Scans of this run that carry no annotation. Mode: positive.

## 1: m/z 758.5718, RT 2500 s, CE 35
          MZ        I [%]
     502.349          100
     478.396           47
     496.384           34
     606.563           25
     736.225           24
     520.323           18
     575.384           18
     480.502           17
     644.956           15
     461.044           14
     546.376           13
     722.907           11
     668.501           10
     705.427            8
     707.183            8
     363.110            8
     617.938            5

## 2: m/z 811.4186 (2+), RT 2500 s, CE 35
          MZ        I [%]
     736.756          100
     680.246           48
     737.489           39
     788.528           28
    1165.545           23
     681.011           19
     722.809           12
     666.175           10
    1164.522            9
    1066.424            9
    1166.496            8
     793.948            8
    1222.586            8
     728.006            7
     666.999            6
     723.548            5
     802.289            5
     995.393            4
     793.233            4
    1223.652            4
     308.307            4
    1221.523            4
    1065.527            3
     780.066            3
    1067.532            3
     671.682            2
     538.250            2
    1359.618            2
     994.473            2
     794.830            2
     609.280            2
     728.893            1
     996.670            1
     439.358            1
     658.490            1
     555.194            1

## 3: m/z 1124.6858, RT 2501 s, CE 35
          MZ        I [%]
    1066.588          100
    1106.666           25
    1065.583           20
     995.620            6
    1105.823            5
    1038.460            5
    1067.558            3
    1096.800            3
     994.794            3
     864.471            2
    1096.079            2
    1062.651            1
     899.443            1
     863.708            1
     949.552            1

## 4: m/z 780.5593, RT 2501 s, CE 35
          MZ        I [%]
     721.397          100
     630.416           77
     618.556           37
     502.526           31
     500.480           24
     712.256           20
     597.329           19
     730.222           19
     676.354           16
     697.613           15
     520.377           12
     617.730           11
     550.930            7
     467.203            7
     727.677            7
     762.383            7
     763.815            6
     553.437            6
     491.673            5
     626.431            5
     737.550            5
     547.188            5
     629.709            4
     747.412            4
     503.513            4
     488.245            3
     708.753            3
     760.184            3
     545.436            3
     575.499            3
     680.489            3
     573.047            2
     390.043            2
     455.390            2
     752.058            2
     716.600            2

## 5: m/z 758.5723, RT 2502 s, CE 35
          MZ        I [%]
     496.374          100
     502.423           81
     596.134           25
     700.485           20
     699.595           19
     561.721           17
     422.257           15
     748.837           14
     520.481           10
     461.461            7
     669.307            6
     543.079            6
     722.787            5
     442.993            5
     575.368            5
     660.323            3

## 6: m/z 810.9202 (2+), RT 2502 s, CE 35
          MZ        I [%]
     736.538          100
     680.017           47
    1164.451           17
     788.034           17
     722.539           12
     737.379           12
     666.085           10
    1165.550            8
    1065.407            7
     793.215            7
    1221.503            6
     994.458            4
     727.664            4
     680.931            4
     788.905            4
     308.238            3
    1066.455            3
    1222.597            3
     801.682            3
    1166.609            3
     793.961            3
     728.485            3
     671.197            2
     995.531            2
     666.883            2
     723.501            2
     456.203            2
     672.228            1
     538.126            1
    1358.804            1
     555.203            1
     439.253            1
     290.289            1
     626.302            1
     714.717            1

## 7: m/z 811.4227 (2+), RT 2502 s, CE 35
          MZ        I [%]
     736.837          100
     680.257           47
     737.526           25
     788.503           19
     722.936           18
    1165.594           18
     666.253           16
     680.892           13
     794.054            8
    1066.475            8
    1222.495            8
     728.126            7
    1164.468            7
     793.251            5
    1166.546            5
    1065.393            4
    1221.487            4
     666.992            4
     995.425            4
    1223.444            3
     802.469            3
     994.626            3
     681.536            3
     801.835            2
    1067.495            2
     308.167            2
     789.535            2
    1137.456            2
     682.527            2
     456.271            2
    1359.566            2
     780.532            1
    1182.637            1
     364.351            1
     658.011            1
    1167.592            1

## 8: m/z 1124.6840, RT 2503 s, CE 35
          MZ        I [%]
    1066.612          100
    1106.579           30
    1065.984           21
     995.705            7
    1038.597            4
    1067.675            4
    1096.752            4
    1062.505            3
    1107.663            2
     864.532            2
     899.456            2
     994.807            1
     949.695            1
     785.429            1

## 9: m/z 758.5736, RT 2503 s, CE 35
          MZ        I [%]
     478.327          100
     502.394           79
     617.488           55
     496.237           43
     399.278           30
     457.541           27
     660.668           16
     579.229           14
     535.710           13
     742.664            8
     557.854            7
     521.460            7
     479.503            4
     551.182            3

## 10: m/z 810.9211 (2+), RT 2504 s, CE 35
          MZ        I [%]
     736.563          100
     679.856           37
     680.529           26
    1164.542           21
     665.987           14
     788.648           12
     787.836           11
    1165.630            9
     727.678            8
     793.090            8
    1221.500            7
     722.296            7
     722.946            7
    1065.358            7
     737.461            6
    1222.440            4
    1066.380            4
     308.212            4
    1166.598            3
    1223.639            3
     801.483            3
     994.407            3
     793.922            3
     439.380            2
     780.008            2
     995.513            2
     538.373            2
     666.966            2
     671.050            1
     456.187            1
    1358.792            1
     781.160            1
     728.367            1
     421.197            1
     509.340            1
    1136.520            1

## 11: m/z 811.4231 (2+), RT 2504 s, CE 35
          MZ        I [%]
     736.932          100
     680.409           46
     788.436           18
    1165.595           15
     722.964           11
     793.673            9
     666.249            8
    1164.490            7
    1066.553            7
    1222.537            6
    1166.579            5
     802.103            5
    1065.617            5
     728.132            4
     737.854            4
     995.497            4
     666.937            4
     794.545            3
    1221.575            3
    1223.664            3
     681.398            2
     789.437            2
    1067.531            2
     308.227            2
     457.260            2
     456.219            2
    1359.790            1
     764.679            1
     439.166            1
     994.404            1
     671.706            1
     781.213            1
     780.325            1
     421.326            1
     538.452            1
     729.046            1

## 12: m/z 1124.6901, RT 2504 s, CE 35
          MZ        I [%]
    1066.618          100
    1065.646           54
    1106.642           25
    1105.749           14
     995.560            7
     994.541            5
    1038.601            4
    1096.571            3
    1067.661            3
     864.452            2
    1037.524            2
    1062.768            2
    1095.594            1
     899.509            1
     863.429            1
     898.483            1
     949.538            1

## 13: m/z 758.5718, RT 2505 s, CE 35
          MZ        I [%]
     502.458          100
     496.391           86
     478.384           36
     479.449           22
     705.546           14
     520.374           14
     575.039           12
     685.350           11
     617.119            8
     443.330            7
     561.143            5
     596.320            3

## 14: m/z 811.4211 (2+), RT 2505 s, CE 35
          MZ        I [%]
     736.783          100
     680.241           51
     737.457           31
    1165.507           18
     788.290           15
     680.971           14
     722.820           13
     666.177           12
    1164.523           11
    1222.596            9
     794.042            8
    1066.435            8
     789.097            8
     793.374            6
    1166.476            6
    1065.324            5
     667.012            5
     728.619            5
     727.823            4
     723.614            4
     802.282            4
     995.474            4
    1221.503            3
    1223.583            3
    1359.403            2
    1067.401            2
     308.226            2
     994.469            2
     456.150            2
     996.493            2
     538.266            2
     555.279            2
     439.199            2
     421.296            1
     457.251            1
    1148.437            1

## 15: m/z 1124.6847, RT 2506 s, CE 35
          MZ        I [%]
    1066.572          100
    1065.588           87
    1106.614           26
    1105.656           19
     994.618            8
     995.615            6
    1095.644            4
    1038.717            4
    1096.719            4
    1037.711            3
     864.406            2
    1067.525            2
     863.423            2
     898.538            2
    1061.729            1
     899.606            1
    1062.711            1
     949.629            1
     882.541            1

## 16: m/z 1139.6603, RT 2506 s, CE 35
          MZ        I [%]
    1081.584          100
    1121.606           38
    1010.517            4
    1053.556            3
    1082.667            3
    1111.631            3
     914.436            2
    1122.681            1

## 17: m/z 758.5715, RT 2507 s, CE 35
          MZ        I [%]
     496.435          100
     502.384           87
     478.459           76
     520.029           59
     479.516           48
     705.456           30
     463.547           16
     319.161           13
     579.121            9
     506.209            8
     574.941            7
     594.171            6
     660.676            6
     605.488            5

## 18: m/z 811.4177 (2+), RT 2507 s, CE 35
          MZ        I [%]
     736.923          100
     680.312           45
     788.383           17
    1165.451           15
     666.364           13
     681.043           12
     793.716           11
     722.825           10
    1066.375            8
    1166.439            6
    1222.534            6
     737.893            5
    1164.521            5
     789.106            4
     802.027            4
     723.521            3
     995.518            3
    1221.498            3
    1067.389            3
     727.707            2
     728.323            2
     794.481            2
    1065.296            2
     728.963            2
    1223.571            2
     671.483            2
     994.504            2
     611.702            2
     308.211            1
     439.266            1
    1359.521            1
    1136.962            1
     682.489            1
     996.535            1
     626.249            1
     780.312            1

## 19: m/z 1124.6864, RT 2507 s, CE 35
          MZ        I [%]
    1066.599          100
    1106.667           24
    1065.591           18
     995.661            7
    1105.825            5
    1096.713            3
    1038.577            3
    1067.679            3
     864.516            2
    1062.606            2
     994.473            1
     899.496            1
    1096.068            1

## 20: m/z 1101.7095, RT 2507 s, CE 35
          MZ        I [%]
     666.325          100
     665.253           69
    1084.519           37
    1044.493           25
     647.333           24
     648.261           23
     486.140           17
     892.323           14
     485.246           13
     487.255            9
     893.232            8
     971.363            7
     989.583            6
     505.415            5
    1043.802            5
     608.450            4
    1083.610            4
     633.406            4
     875.414            4
     504.499            3
     745.719            3
     536.180            3
     606.630            3
     599.480            3
     834.519            3
     746.469            3
    1074.555            3
     339.229            3
     620.435            2
     537.318            2
     988.673            2
     860.391            2
     340.171            2
     373.163            2
     713.399            2
     874.566            2

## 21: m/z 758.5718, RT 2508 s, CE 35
          MZ        I [%]
     502.289          100
     496.410           90
     478.501           45
     740.421           31
     520.148           28
     502.911           28
     704.798           20
     734.591           18
     617.401           17
     493.845           12
     575.530            9
     534.273            9
     671.599            6

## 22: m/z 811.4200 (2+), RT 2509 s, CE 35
          MZ        I [%]
     736.956          100
     680.519           42
    1165.575           14
     788.369           13
     722.802           10
     666.140            9
    1164.586            8
     679.789            8
    1066.525            7
     793.630            7
    1222.546            6
     789.107            5
     666.993            4
    1065.448            4
     728.068            4
    1166.479            4
     723.506            4
     802.403            3
     794.458            3
     995.505            3
    1221.670            2
     308.211            2
     994.452            2
    1223.450            2
    1067.498            2
    1359.657            2
    1137.505            1
     456.234            1
     779.691            1
     691.320            1
     533.512            1
     555.320            1
     996.628            1
     682.506            1
     728.854            1

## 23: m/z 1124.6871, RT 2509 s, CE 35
          MZ        I [%]
    1066.599          100
    1065.660           45
    1106.635           27
    1105.641           10
     995.645            7
     994.717            4
    1038.634            4
    1096.628            3
     864.518            2
    1062.768            2
    1067.600            2
     863.463            2
     899.540            2
    1037.774            2
     949.582            1
    1095.668            1

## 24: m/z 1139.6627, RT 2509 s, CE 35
          MZ        I [%]
    1081.583          100
    1121.608           39
    1010.452            5
    1082.600            4
    1053.607            2
    1111.663            2
    1122.578            2
     914.650            1

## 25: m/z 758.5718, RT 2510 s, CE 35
          MZ        I [%]
     502.319          100
     496.246           94
     740.393           41
     724.735           34
     520.288           29
     561.372           26
     723.313           24
     741.543           14
     546.099           11
     503.109           10
     253.103            4

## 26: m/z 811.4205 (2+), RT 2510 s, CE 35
          MZ        I [%]
     736.769          100
     680.241           62
     737.464           39
     788.526           26
    1165.574           19
     680.990           16
     722.813           15
     666.223           13
    1164.498            9
    1222.459            8
     728.221            7
     793.288            7
    1166.545            7
    1066.423            6
     794.083            5
    1065.481            5
     995.542            5
     723.675            5
     802.123            4
     666.969            4
    1221.399            4
    1223.545            3
     308.245            3
     994.337            3
     671.971            2
     439.180            2
     728.989            2
     456.206            2
    1067.383            2
     714.641            2
    1359.709            2
     780.316            1
     789.504            1
     421.209            1
     440.235            1
     539.053            1

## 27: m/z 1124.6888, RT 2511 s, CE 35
          MZ        I [%]
    1066.695          100
    1066.073           55
    1106.636           31
     995.623            9
    1105.965            6
    1038.650            5
    1067.646            5
    1096.659            5
     994.832            3
     899.657            2
     864.562            2
    1062.739            2
    1037.882            2
     863.443            1
    1107.616            1
     949.122            1
    1022.617            1

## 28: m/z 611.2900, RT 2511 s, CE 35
          MZ        I [%]
     450.253          100
     399.325           82
     449.223           61
     398.245           56
     579.328           50
     397.171           30
     448.237           19
     195.134           14
     438.255           13
     196.231           11
     370.170           10
     367.271           10
     369.143            8
     237.291            7
     366.224            6
     437.134            6
     578.224            6
     594.345            6
     236.221            5
     365.261            5
     368.160            5
     197.143            4
     174.170            4
     593.279            3
     238.163            3
     436.156            2
     338.296            2
     435.312            2
     562.122            2
     404.389            2
     336.392            2
     405.724            2
     582.387            2
     348.049            2
     339.360            1
     349.300            1

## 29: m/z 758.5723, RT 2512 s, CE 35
          MZ        I [%]
     740.208          100
     496.157           90
     478.870           87
     617.370           72
     623.543           63
     313.742           52
     579.448           47
     421.189           43
     502.469           39
     575.671           31
     658.763           30
     543.299           27
     658.054           21
     723.362           18
     542.180           13

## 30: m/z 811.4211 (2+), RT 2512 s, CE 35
          MZ        I [%]
     736.799          100
     680.230           55
     737.456           27
    1165.497           20
     666.394           19
     722.960           17
     680.974           15
     788.303           12
    1222.586           11
     793.709           10
     789.029            9
    1164.476            9
    1066.442            8
     802.172            5
    1065.481            5
     995.462            5
    1166.583            4
     728.575            4
     727.843            4
    1221.637            3
     308.231            3
     994.432            3
    1223.558            3
     456.189            3
     794.401            2
     780.418            2
     538.352            2
     439.198            2
    1067.506            2
     671.511            2
     793.079            2
    1037.470            1
     626.305            1
     555.273            1
     457.345            1
     421.317            1

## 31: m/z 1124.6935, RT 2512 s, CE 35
          MZ        I [%]
    1066.641          100
    1065.797           35
    1106.616           23
    1105.838            8
     995.597            6
    1038.606            4
    1067.730            3
    1096.607            3
     994.554            3
     864.495            2
    1062.715            2
     899.608            1
    1095.519            1
     949.712            1
    1037.578            1
     863.376            1

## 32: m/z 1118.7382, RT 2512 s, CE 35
          MZ        I [%]
     938.579          100
    1100.896           71
     808.239           52
     826.423           45
     806.623           36
     781.324           36
    1074.838           33
     989.681           30
    1091.691           28
     575.755           26
     437.360           11
    1059.066           10
     956.126            8

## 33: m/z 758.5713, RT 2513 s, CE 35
          MZ        I [%]
     478.439          100
     496.397           68
     740.387           57
     502.384           43
     575.630           11
     723.316           10
     561.653            8
     704.925            6
     520.257            5
     712.443            2

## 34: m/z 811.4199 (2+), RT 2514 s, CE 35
          MZ        I [%]
     737.056          100
     680.382           55
     788.458           22
     736.427           18
     666.595           16
    1165.546           16
     723.216           12
    1222.512            8
    1164.529            7
     794.078            6
    1166.592            5
    1066.476            5
     727.985            5
     995.480            4
     802.256            3
    1065.505            3
     308.296            3
    1221.427            3
     737.956            3
     665.916            3
     681.516            3
     793.464            2
     994.482            2
     722.458            2
     538.319            2
    1223.545            2
     789.514            2
    1067.486            2
     671.543            2
     421.297            1
     439.168            1
    1359.625            1
     456.269            1

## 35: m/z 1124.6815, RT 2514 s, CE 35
          MZ        I [%]
    1066.598          100
    1065.652           61
    1106.599           25
    1105.658           13
     995.610            6
     994.705            5
    1038.640            4
    1096.623            4
    1067.591            2
    1095.700            2
    1037.666            2
     863.471            2
     864.503            2
     949.621            2
     899.528            2
    1062.795            1
    1061.834            1
     898.595            1

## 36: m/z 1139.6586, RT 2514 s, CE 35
          MZ        I [%]
    1081.508          100
    1121.547           37
    1010.480            4
    1082.588            3
    1053.547            3
    1111.731            3
    1122.592            1
     914.555            1

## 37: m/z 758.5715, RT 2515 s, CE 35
          MZ        I [%]
     740.393          100
     502.512           88
     722.925           29
     496.352           28
     487.693           24
     478.259           24
     576.128           19
     617.684           17
     511.204           14
     575.259           11
     636.264            9
     520.305            8
     479.258            7
     564.192            7
     335.162            6
     308.335            4
     724.465            4

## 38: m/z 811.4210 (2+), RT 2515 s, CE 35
          MZ        I [%]
     736.750          100
     680.246           57
     737.475           36
     788.531           25
     722.859           19
    1165.549           18
     680.983           15
     793.608           12
     666.333           10
    1164.524            8
    1066.459            7
     728.202            7
    1222.462            7
    1166.523            7
     995.474            6
     723.619            4
    1065.525            4
     671.683            4
    1221.535            4
     456.326            3
     994.480            3
     794.395            3
    1223.556            2
     801.990            2
     308.215            2
     714.180            2
     996.527            2
     626.304            2
     789.557            2
     291.290            2
     682.282            1
     729.054            1
    1067.523            1
     795.419            1
     539.273            1
     440.473            1

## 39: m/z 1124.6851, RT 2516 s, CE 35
          MZ        I [%]
    1066.641          100
    1065.629           75
    1106.673           27
    1105.657           19
     995.730            7
     994.597            7
    1038.579            4
    1067.586            3
    1096.685            3
    1095.592            3
    1037.670            3
     863.451            3
     864.569            2
    1062.758            2
     898.506            1
     899.644            1
     949.708            1

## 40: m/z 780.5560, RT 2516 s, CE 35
          MZ        I [%]
     721.409          100
     630.427           89
     618.344           42
     676.280           39
     597.519           24
     547.931           17
     575.430           12
     744.568           10
     730.130           10
     763.286           10
     762.210           10
     697.666           10
     600.688            9
     612.187            8
     712.381            7
     502.495            7
     686.812            7
     478.487            6
     585.834            5
     661.965            5
     619.251            5
     520.211            5
     537.252            5
     617.269            5
     748.435            4
     359.055            4
     724.746            4
     505.874            4
     657.412            4
     646.195            4
     692.296            3
     639.205            3
     518.391            3
     561.395            3
     456.365            3
     568.363            3

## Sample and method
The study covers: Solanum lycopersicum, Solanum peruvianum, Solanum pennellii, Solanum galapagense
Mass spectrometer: LTQ-FT (Thermo Fisher Scientific)
Sample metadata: organism: Solanum pimpinellifolium; tissue: fruit; cultivar: LA1589
Title: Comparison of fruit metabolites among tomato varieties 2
